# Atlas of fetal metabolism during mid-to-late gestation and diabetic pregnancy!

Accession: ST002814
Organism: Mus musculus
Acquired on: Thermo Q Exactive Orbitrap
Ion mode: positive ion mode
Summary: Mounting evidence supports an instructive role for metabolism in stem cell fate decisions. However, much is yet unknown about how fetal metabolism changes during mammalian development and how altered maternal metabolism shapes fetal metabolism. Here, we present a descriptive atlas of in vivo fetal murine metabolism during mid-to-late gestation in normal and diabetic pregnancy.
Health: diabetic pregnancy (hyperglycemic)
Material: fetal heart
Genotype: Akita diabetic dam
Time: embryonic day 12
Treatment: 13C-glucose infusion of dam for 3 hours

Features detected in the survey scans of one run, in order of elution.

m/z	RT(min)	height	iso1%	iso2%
226.9035	11.01	6.8e3	-	-
103.0869	11.01	6.7e3	-	-
246.2421	11.01	4.3e3	-	-
142.9477	11.07	1.2e5	-	-
164.9296	11.07	6.4e4	-	-
212.1267	11.07	5.2e4	-	-
202.9211	11.07	3.9e4	-	-
354.0345	11.07	2.4e4	-	-
213.1199	11.07	1.5e4	-	-
186.9114	11.07	1.5e4	-	-
136.9495	11.07	1.4e4	-	-
134.1173	11.07	1.0e4	-	-
180.9035	11.07	1.0e4	-	-
175.1437	11.07	1.0e4	-	-
222.9202	11.07	9.9e3	-	-
240.9243	11.07	8.9e3	-	-
152.0914	11.07	7.4e3	-	-
128.0816	11.07	6.2e3	-	-
208.9341	11.07	5.8e3	-	-
198.9050	11.07	5.3e3	-	-
128.9533	11.13	9.7e4	-	-
168.9456	11.13	4.1e4	-	-
306.0920	11.13	3.0e4	-	-
306.0743	11.13	2.4e4	-	-
220.9244	11.13	2.2e4	-	-
212.0328	11.13	2.2e4	-	-
120.9722	11.13	2.0e4	-	-
223.9536	11.13	1.6e4	-	-
328.0738	11.13	1.5e4	-	-
158.9216	11.13	1.3e4	-	-
356.0047	11.13	1.0e4	-	-
201.9723	11.13	9.4e3	-	-
242.9986	11.13	8.9e3	-	-
179.0099	11.13	8.4e3	-	-
238.8977	11.13	8.0e3	-	-
362.0218	11.13	6.0e3	-	-
234.0890	11.13	6.0e3	-	-
340.0276	11.13	5.9e3	-	-
483.9897	11.13	5.3e3	-	-
153.0503	11.13	5.1e3	-	-
239.9315	11.18	1.8e4	-	-
171.0526	11.18	1.2e4	-	-
180.1014	11.18	6.8e3	-	-
144.1380	11.18	6.7e3	-	-
402.2249	11.18	6.4e3	-	-
272.0320	11.18	6.2e3	-	-
220.1323	11.18	4.9e3	-	-
115.0866	11.24	1.6e5	7	-
155.0786	11.24	8.7e4	9	-
344.1836	11.24	4.1e4	-	-
424.1004	11.24	3.4e4	-	-
177.0605	11.24	3.1e4	-	-
163.1073	11.24	2.7e4	-	-
446.0825	11.24	1.6e4	-	-
134.0940	11.24	1.4e4	-	-
217.0528	11.24	1.3e4	-	-
136.1069	11.24	1.3e4	-	-
714.6410	11.24	1.1e4	-	-
226.9356	11.24	8.2e3	-	-
70.0657	11.24	7.4e3	-	-
195.0586	11.24	6.7e3	-	-
275.0368	11.24	6.3e3	-	-
231.1430	11.24	5.3e3	-	-
146.1648	11.30	1.7e5	-	-
212.1772	11.30	3.3e4	-	-
232.1173	11.30	7.1e3	-	-
212.1303	11.36	4.3e4	-	-
212.0104	11.36	3.8e4	-	-
714.8910	11.36	1.7e4	-	-
268.8924	11.36	1.1e4	-	-
260.0097	11.36	8.8e3	-	-
296.9169	11.36	7.0e3	-	-
187.1325	11.36	6.8e3	-	-
118.0906	11.36	5.5e3	-	-
296.0503	11.41	1.5e4	-	-
234.9173	11.41	1.0e4	-	-
340.0401	11.41	9.7e3	-	-
376.0162	11.41	8.7e3	-	-
304.9357	11.41	7.2e3	-	-
286.8482	11.41	7.0e3	-	-
170.1284	11.41	6.3e3	-	-
129.0656	11.41	6.1e3	-	-
181.1218	11.41	6.1e3	-	-
204.9222	11.41	5.8e3	-	-
252.0244	11.41	5.5e3	-	-
100.1123	11.47	6.5e4	-	-
256.0581	11.47	5.2e4	-	-
212.0619	11.47	5.0e4	-	-
296.9252	11.47	5.8e3	-	-
185.1280	11.53	1.5e5	17	-
714.7250	11.53	1.6e4	-	-
212.1211	11.53	1.5e4	-	-
202.6467	11.53	7.1e3	-	-
284.1957	11.53	7.0e3	-	-
314.1782	11.53	6.0e3	-	-
299.2571	11.53	5.8e3	-	-
149.0594	11.53	5.6e3	-	-
143.0700	11.53	5.5e3	-	-
204.1590	11.53	5.2e3	-	-
287.2207	11.53	5.0e3	-	-
